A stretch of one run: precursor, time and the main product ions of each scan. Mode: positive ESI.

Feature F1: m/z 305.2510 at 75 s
113.059: 10
147.086: 10
209.138: 18
217.020: 10
223.108: 11
227.114: 11
240.011: 10
243.234: 10
244.144: 11
245.055: 10
249.004: 10
253.884: 12
258.169: 11
265.051: 12
266.153: 10
269.151: 12
285.284: 22
287.009: 18
298.917: 10
303.108: 10
303.235: 17
305.250: 100

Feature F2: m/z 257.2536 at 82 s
77.036: 5
97.106: 6
111.985: 6
193.196: 6
196.107: 6
214.085: 5
214.991: 9
215.195: 8
216.938: 5
219.153: 8
219.212: 6
229.081: 5
233.040: 5
235.967: 7
236.948: 7
237.133: 7
239.236: 7
241.076: 6
241.892: 5
243.240: 6
255.274: 4
257.251: 100

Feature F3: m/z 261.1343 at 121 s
142.997: 10
151.016: 15
153.027: 10
170.023: 8
183.998: 8
199.032: 12
203.006: 8
227.195: 11
241.039: 9
261.135: 100

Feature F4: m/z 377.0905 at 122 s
142.939: 5
148.974: 3
173.082: 3
173.106: 5
174.115: 3
174.993: 4
185.940: 4
195.105: 4
199.006: 3
233.173: 4
257.142: 6
273.042: 3
297.129: 4
332.801: 3
339.183: 6
343.147: 4
355.197: 14
357.189: 4
371.142: 3
375.084: 9
375.269: 4
377.092: 100

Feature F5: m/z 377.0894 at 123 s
138.991: 12
139.007: 13
145.002: 11
150.915: 11
151.035: 13
153.998: 13
171.005: 10
178.984: 12
195.954: 11
216.997: 10
247.043: 11
255.043: 11
257.073: 9
317.127: 9
319.228: 11
337.180: 11
338.183: 9
353.191: 11
355.203: 11
360.134: 9
375.084: 10
377.092: 100

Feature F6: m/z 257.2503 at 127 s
95.088: 8
105.960: 8
113.977: 9
129.967: 8
141.055: 7
149.134: 9
195.105: 9
197.192: 8
215.082: 8
217.085: 9
219.074: 9
230.112: 8
234.159: 8
236.034: 10
237.226: 8
239.156: 49
241.040: 10
241.150: 8
246.075: 8
255.123: 22
255.267: 11
257.251: 100

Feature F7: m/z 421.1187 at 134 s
95.109: 10
104.912: 12
106.978: 13
107.011: 12
127.873: 11
142.942: 9
165.973: 11
193.049: 9
195.061: 10
241.061: 10
261.137: 10
281.098: 12
301.165: 10
317.160: 10
321.214: 16
336.188: 9
339.193: 12
340.205: 9
341.186: 9
345.188: 13
348.838: 10
421.121: 100

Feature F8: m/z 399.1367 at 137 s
115.010: 10
144.896: 13
167.077: 10
201.122: 9
217.126: 7
256.156: 13
299.212: 13
310.159: 11
317.131: 8
319.177: 100
320.181: 10
321.050: 12
322.339: 4
337.163: 8
354.197: 15
355.194: 11
359.198: 10
364.131: 12

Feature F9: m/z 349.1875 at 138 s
214.111: 8
215.096: 8
219.952: 9
265.258: 9
305.075: 6
319.153: 5
333.353: 8
346.279: 5
347.261: 9
349.190: 100

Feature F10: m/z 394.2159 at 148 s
166.106: 40
203.919: 42
223.096: 38
225.088: 41
235.099: 45
265.112: 39
277.113: 49
278.117: 55
285.104: 41
303.715: 41
325.134: 35
337.181: 38
347.683: 35
352.201: 39
354.193: 63
362.016: 47
376.847: 36
379.144: 43
379.187: 44
387.287: 41
391.263: 38
394.215: 100

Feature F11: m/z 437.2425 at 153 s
113.072: 7
211.063: 7
244.066: 8
251.043: 7
263.056: 5
265.103: 6
267.173: 3
305.114: 7
329.796: 8
330.779: 5
378.188: 15
396.209: 4
403.125: 4
421.667: 4
434.877: 6
437.244: 100

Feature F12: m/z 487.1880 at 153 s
146.022: 8
160.027: 7
185.054: 8
231.115: 8
237.124: 9
253.175: 9
267.157: 8
268.779: 6
326.207: 8
346.072: 7
369.171: 8
385.258: 8
386.249: 7
404.888: 7
405.982: 8
407.233: 100
408.235: 33
409.245: 7
413.107: 6
439.135: 7
468.228: 11
473.257: 7

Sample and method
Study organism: Homo sapiens
Mass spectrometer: maXis
Study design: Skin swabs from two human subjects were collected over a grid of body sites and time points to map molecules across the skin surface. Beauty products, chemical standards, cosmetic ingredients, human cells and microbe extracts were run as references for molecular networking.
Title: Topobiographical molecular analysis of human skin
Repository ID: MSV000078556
